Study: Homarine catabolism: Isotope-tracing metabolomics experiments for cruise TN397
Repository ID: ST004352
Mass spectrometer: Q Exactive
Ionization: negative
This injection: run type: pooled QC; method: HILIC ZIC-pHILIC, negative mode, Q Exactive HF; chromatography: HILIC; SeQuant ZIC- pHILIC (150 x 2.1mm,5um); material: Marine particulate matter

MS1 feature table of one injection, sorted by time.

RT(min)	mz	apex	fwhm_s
11.22	61.0358	1.2e5	20
11.22	191.0558	1.1e5	10
11.22	157.0113	5.7e4	8
11.23	61.0012	3.2e5	4
11.23	237.0614	7.1e4	15
11.26	178.0364	1.1e5	12
11.26	289.0544	9.3e4	13
11.26	61.0045	7.1e4	19
11.29	116.9274	1.1e5	30
11.31	173.0449	2.9e5	11
11.31	131.0451	2.7e5	4
11.31	195.0505	2.4e5	20
11.31	150.0300	5.4e4	11
11.32	88.0392	3.3e5	9
11.32	185.0412	5.8e4	9
11.32	95.0603	4.9e4	10
11.34	127.0503	1.5e5	15
11.35	131.0453	3.1e5	6
11.38	140.9646	6.0e4	16
11.38	203.0561	5.8e4	19
11.38	158.0716	5.5e4	17
11.40	131.0354	3.5e5	30
11.40	122.0349	3.2e5	20
11.40	66.0085	2.8e5	5
11.40	179.0566	7.4e4	4
11.40	140.0455	6.9e4	5
11.40	118.0499	5.7e4	10
11.40	162.0777	5.0e4	46
11.41	104.0243	7.5e4	29
11.41	164.0458	7.2e4	34
11.41	184.0622	6.7e4	16
11.43	115.0390	2.3e5	25
11.43	76.9902	1.7e5	51
11.43	219.0508	1.0e5	9
11.45	132.9833	1.2e5	20
11.45	112.0393	6.3e4	27
11.45	99.0440	5.1e4	25
11.46	214.0804	8.7e4	41
11.46	129.0547	8.0e4	44
11.46	143.0343	6.7e4	19
11.46	108.9364	5.2e4	17
11.48	95.9790	6.4e5	45
11.48	243.0988	1.7e5	13
11.48	205.0719	5.4e4	14
11.49	107.0371	6.5e4	9
11.51	161.0450	1.9e5	18
11.51	215.0325	7.1e4	27
11.51	129.0296	6.0e4	72
11.52	107.0433	3.0e5	22
11.52	107.0240	2.5e5	23
11.52	61.0266	9.5e4	44
11.54	90.9702	6.2e5	33
11.54	76.9868	4.4e5	5
11.54	71.0126	3.8e5	12
11.54	215.0739	1.1e5	150
11.54	119.0604	8.9e4	13
11.54	146.0352	8.3e4	12
11.54	98.0348	8.1e4	29
11.54	148.9610	7.7e4	21
11.54	164.0709	6.4e4	9
11.54	225.0891	5.9e4	15
11.54	116.0343	5.3e4	17
11.55	174.0666	5.9e4	26
11.55	61.0430	5.5e4	21
11.57	134.0350	3.6e5	27
11.57	292.0723	8.5e4	12
11.57	178.0615	7.5e4	10
11.57	210.0783	6.8e4	20
11.57	166.0615	6.6e4	52
11.57	101.0345	6.5e4	54
11.57	151.0616	6.1e4	25
11.57	204.0885	6.0e4	12
11.57	151.0504	5.8e4	14
11.57	191.0932	5.4e4	7
11.58	171.0057	5.1e5	11
11.58	278.0006	6.7e4	6
11.58	226.0484	6.0e4	5
11.58	164.0821	5.8e4	34
11.58	155.9461	5.8e4	18
11.60	104.0342	4.5e5	7
11.60	188.0559	2.6e5	14
11.61	318.0961	5.7e5	10
11.61	197.0215	1.5e5	12
11.61	256.0955	1.3e5	12
11.61	110.0237	6.3e4	32
11.61	205.1594	6.2e4	51
11.61	171.1383	5.5e4	25
11.63	346.0561	1.5e5	24
11.63	139.0504	7.8e4	19
11.63	156.9430	5.1e4	15
11.64	147.0290	2.3e5	11
11.64	181.0136	2.3e5	8
11.64	61.0270	1.2e5	24
11.64	310.9023	9.6e4	9
11.64	242.0801	7.0e4	12
11.64	79.0289	5.9e4	20
11.64	174.9614	5.2e4	5
11.66	286.9121	1.5e5	10
11.66	61.0040	8.2e4	9
11.67	154.9465	6.2e5	16
11.67	232.9245	2.1e5	11
11.67	96.9837	2.0e5	25
11.67	174.9541	1.7e5	14
11.67	283.2644	1.2e5	99
11.67	397.9885	8.7e4	13
11.67	129.0184	7.5e4	24
11.69	210.9313	4.8e5	13
11.69	173.9568	2.4e5	15
11.69	134.9596	2.2e5	115
11.69	194.9053	1.5e5	25
11.69	130.9563	1.0e5	12
11.69	202.0030	7.4e4	24
11.69	152.9703	7.2e4	8
11.70	235.9533	9.6e4	18
11.70	132.0194	5.7e4	4
11.72	315.0688	1.2e5	18
11.72	78.9657	1.1e5	20
11.72	288.9089	7.3e4	6
11.72	98.9728	5.9e4	51
11.72	94.9966	4.9e4	21
11.73	320.0112	4.8e5	14
11.73	77.9684	1.3e5	17
11.73	209.9338	1.1e5	13
11.73	170.9962	8.0e4	58
11.73	123.0189	7.6e4	29
11.73	61.0048	6.1e4	16
11.75	94.9307	1.2e5	10
11.75	95.0276	8.8e4	16
11.75	212.2351	4.8e4	7
11.76	122.0348	2.7e5	5
11.76	82.9598	6.0e4	73
11.76	248.7665	5.1e4	6
11.78	315.0810	7.7e4	15
11.79	211.0373	3.5e5	9
11.79	168.0270	2.1e5	19
11.79	237.1243	1.0e5	56
11.79	107.0371	7.4e4	7
11.79	132.9932	6.5e4	5
11.79	211.9123	6.4e4	7
11.81	122.0348	3.1e5	4
11.81	186.0252	2.6e5	22
11.81	63.9994	1.0e5	165
11.81	95.0603	8.2e4	7
11.81	201.0776	8.1e4	31
11.81	196.0624	5.8e4	10
11.81	148.0620	5.4e4	5
11.82	74.0235	4.7e5	19
11.82	194.9964	1.7e5	15
11.82	84.0272	7.0e4	72
11.85	87.0440	2.9e5	220
11.85	61.0430	7.4e4	16
11.85	135.9700	5.9e4	21
11.88	272.0543	7.9e4	11
11.90	61.0368	8.1e4	13
11.90	217.0828	8.0e4	22
11.90	226.9101	5.3e4	20
11.91	255.2331	1.7e5	119
11.93	157.0113	5.9e4	6
11.95	193.0726	5.2e4	17
11.96	138.0663	2.3e5	27
11.96	61.0361	1.4e5	26
11.98	76.9868	5.7e5	4
11.98	150.9372	5.3e4	18
12.02	80.9157	3.4e5	6
12.02	78.9177	3.1e5	4
12.02	179.0567	9.2e4	6
12.02	94.0399	6.9e4	19
12.02	134.8936	6.1e4	17
12.02	151.0505	5.6e4	7
12.02	61.0045	5.2e4	21
12.02	156.9429	5.0e4	7
12.04	134.0350	4.3e5	27
12.04	122.0349	3.9e5	17
12.04	66.0085	3.6e5	24
12.04	118.0400	3.2e5	60
12.04	111.0189	1.8e5	34
12.04	201.0777	8.0e4	16
12.04	117.0447	5.4e4	25
12.04	230.1047	5.4e4	13
12.04	188.0935	5.2e4	14
12.04	126.0298	5.1e4	12
12.04	99.0076	5.1e4	11
12.04	125.0710	4.9e4	9
12.05	164.0821	8.9e4	10
12.07	232.9245	1.5e5	35
12.07	225.0891	5.5e4	13
12.08	155.9461	6.7e4	36
12.08	310.9024	6.5e4	21
12.10	129.0911	1.1e5	145
12.10	92.0324	8.7e4	13
12.10	61.0270	8.1e4	17
12.10	203.0932	6.8e4	13
12.10	122.0713	6.3e4	9
12.10	94.9307	5.7e4	17
12.10	148.0620	5.4e4	17
12.10	93.0447	5.2e4	20
12.10	196.0624	4.9e4	10
12.11	61.0174	6.0e5	5
12.11	61.0012	2.6e5	7
12.11	160.0607	2.5e5	14
12.11	342.1125	7.8e4	7
12.11	113.0233	5.5e4	21
12.13	61.0368	7.9e4	12
12.13	154.0613	5.3e4	18
12.16	61.0270	1.3e5	7
12.16	174.0877	9.2e4	9
12.18	341.1090	4.6e5	12
12.18	131.0353	4.1e5	22
12.18	122.0349	3.0e5	5
12.18	116.9275	1.8e5	79
12.18	131.0816	1.1e5	15
12.18	377.0856	1.1e5	8
12.18	107.0370	7.5e4	15
12.19	61.0174	6.0e5	8
12.19	61.0006	5.9e5	31
12.19	157.0113	6.5e4	32
12.19	112.0029	5.6e4	6
12.22	133.0326	1.0e5	12
12.22	228.0696	5.8e4	28
12.24	61.1154	2.4e5	14
12.25	172.0096	9.9e4	14
12.28	88.0392	2.5e5	16
12.28	244.0591	7.9e4	18
12.30	95.9790	6.3e5	41
12.31	429.1251	6.2e4	13
12.34	182.0580	6.4e4	14
12.36	76.9868	4.0e5	5
12.36	78.9579	6.9e4	31
12.38	120.0556	4.9e5	67
12.43	61.0270	1.0e5	15
12.46	76.9902	2.0e5	39
12.47	177.0408	6.5e4	13
12.47	80.0106	5.6e4	6
12.49	94.0397	7.4e4	6
12.54	214.0804	9.3e4	85
12.57	61.0367	1.0e5	15
12.62	129.0183	1.1e5	12
12.63	73.0283	3.2e5	39
12.63	127.0139	4.9e4	7
12.63	135.9441	4.8e4	17
12.65	99.0189	6.3e5	22
12.65	76.0028	5.6e5	8
12.65	61.1155	2.9e5	6
12.65	160.0620	2.1e5	25
12.65	88.0028	1.3e5	23
12.65	243.0998	1.0e5	13
12.65	148.0620	9.9e4	16
12.65	96.0444	9.6e4	21
12.65	125.0710	9.5e4	32
12.65	167.0568	8.8e4	11
12.65	85.0395	8.7e4	44
12.65	109.0508	7.6e4	17
12.65	152.9703	7.4e4	41
12.65	144.0195	7.1e4	7
12.65	219.0884	5.9e4	32
12.65	226.0733	5.0e4	17
12.66	146.0351	2.5e5	38
12.66	202.0730	2.3e5	14
12.66	104.0243	2.2e5	10
12.66	72.9919	1.5e5	48
12.66	146.0544	1.4e5	11
12.66	94.0399	1.3e5	14
12.66	210.0591	1.3e5	37
12.66	101.0345	1.1e5	78
12.66	126.0299	9.6e4	43
12.66	97.0032	9.4e4	8
12.66	176.0459	9.3e4	28
12.66	162.0301	8.0e4	31
12.66	123.0302	7.2e4	20
12.66	68.0242	7.0e4	9
12.66	134.0544	6.6e4	34
12.66	181.0726	6.6e4	9
12.66	61.0430	5.6e4	20
12.66	181.0513	5.6e4	19
12.68	147.0289	4.8e5	21
12.68	73.0157	3.7e5	8
12.68	144.0557	3.4e5	8
12.68	193.0724	1.4e5	13
12.68	170.0466	8.5e4	11
12.68	178.0728	7.1e4	16
12.68	182.0465	6.5e4	9
12.68	134.0460	6.2e4	15
12.68	176.0935	4.9e4	10
12.69	116.0243	4.7e5	30
12.69	171.0057	3.1e5	22
12.69	161.0461	3.0e5	29
12.69	161.0825	1.8e5	10
12.69	228.0888	1.5e5	26
12.69	147.0555	1.1e5	10
12.69	237.0892	8.5e4	11
12.69	215.0095	7.6e4	61
12.69	103.0290	6.7e4	9
12.69	231.0995	6.3e4	8
12.69	217.0842	5.9e4	8
12.69	192.0775	5.5e4	16
12.69	228.0698	5.2e4	10
12.71	65.9973	6.4e5	10
12.71	108.0192	5.3e5	38
12.71	162.0665	5.1e5	36
12.71	149.0460	4.6e5	13
12.71	98.0236	4.5e5	28
12.71	69.0082	4.3e5	13
12.71	125.0346	4.3e5	33
12.71	138.0663	4.3e5	32
12.71	177.0775	4.2e5	33
12.71	96.0556	3.7e5	14
12.71	146.0714	3.7e5	35
12.71	172.0621	3.7e5	25
12.71	84.0192	3.6e5	7
12.71	187.0620	3.3e5	14
12.71	108.0556	3.3e5	33
12.71	134.0714	3.1e5	26
12.71	160.0508	3.1e5	14
12.71	137.0347	3.0e5	27
12.71	138.0299	2.9e5	12
12.71	114.0186	2.7e5	42
12.71	135.0554	2.7e5	9
12.71	96.0080	2.6e5	12
12.71	113.0346	2.6e5	35
12.71	120.0192	2.6e5	24
12.71	190.0729	2.5e5	10
12.71	198.0781	2.4e5	14
12.71	135.0302	2.3e5	15
12.71	152.0457	2.3e5	13
12.71	164.0457	2.3e5	14
12.71	140.0456	2.2e5	10
12.71	216.0888	2.1e5	11
12.71	139.0504	2.1e5	8
12.71	201.0778	2.0e5	33
12.71	158.0464	2.0e5	33
12.71	183.0670	2.0e5	7
12.71	79.0290	1.8e5	9
12.71	162.0778	1.8e5	13
12.71	142.0401	1.7e5	10
12.71	179.0568	1.7e5	21
12.71	150.0300	1.7e5	13
12.71	165.0774	1.6e5	40
12.71	205.0726	1.5e5	10
12.71	204.0887	1.4e5	15
12.71	159.0304	1.4e5	14
12.71	191.0569	1.4e5	33
12.71	151.0617	1.4e5	28
12.71	119.0353	1.4e5	12
12.71	188.0573	1.3e5	15
12.71	93.0447	1.3e5	21
12.71	203.0934	1.3e5	13
12.71	196.0624	1.3e5	12
12.71	191.0933	1.2e5	34
12.71	200.0574	1.2e5	14
12.71	199.0734	1.1e5	26
12.71	229.0842	1.1e5	10
12.71	158.0352	1.1e5	33
12.71	141.0296	1.1e5	12
12.71	165.0410	1.0e5	7
12.71	141.0660	1.0e5	9
12.71	135.0190	9.5e4	14
12.71	241.0844	8.8e4	27
12.71	176.0652	8.8e4	13
12.71	239.1051	8.8e4	30
12.71	232.0838	8.7e4	19
12.71	115.0502	8.3e4	36
12.71	164.0571	8.1e4	23
12.71	85.0032	8.0e4	32
12.71	139.0615	7.2e4	14
12.71	182.0566	7.0e4	8
12.71	80.0004	6.9e4	22
12.71	201.0889	6.6e4	51
12.71	257.1156	6.6e4	6
12.71	168.0771	6.3e4	35
12.71	180.0408	5.5e4	6
12.71	110.0712	5.4e4	22
12.71	79.0164	5.3e4	10
12.71	240.0890	5.3e4	6
12.71	144.0432	4.8e4	7
12.72	166.0615	1.7e5	38
12.72	100.9981	1.4e5	14
12.72	154.0613	1.1e5	17
12.72	129.0296	1.0e5	19
12.72	84.0443	8.8e4	23
12.72	116.0343	8.7e4	49
12.72	149.0347	7.4e4	39
12.72	153.0297	6.8e4	25
12.72	190.0617	6.0e4	14
12.72	152.0821	5.6e4	10
12.76	156.0559	1.9e5	14
12.76	185.0827	1.7e5	17
12.76	155.0355	1.6e5	10
12.76	225.0891	1.4e5	14
12.76	167.9965	1.3e5	9
12.76	61.0269	1.0e5	10
12.76	131.0434	9.3e4	43
12.76	172.0510	9.2e4	15
12.76	180.0772	9.1e4	36
12.76	242.1046	9.1e4	20
12.76	108.0444	7.7e4	24
12.76	119.0478	7.7e4	14
12.76	108.0322	7.0e4	31
12.76	134.0588	7.0e4	10
12.76	119.0434	6.8e4	32
12.76	148.0700	6.6e4	33
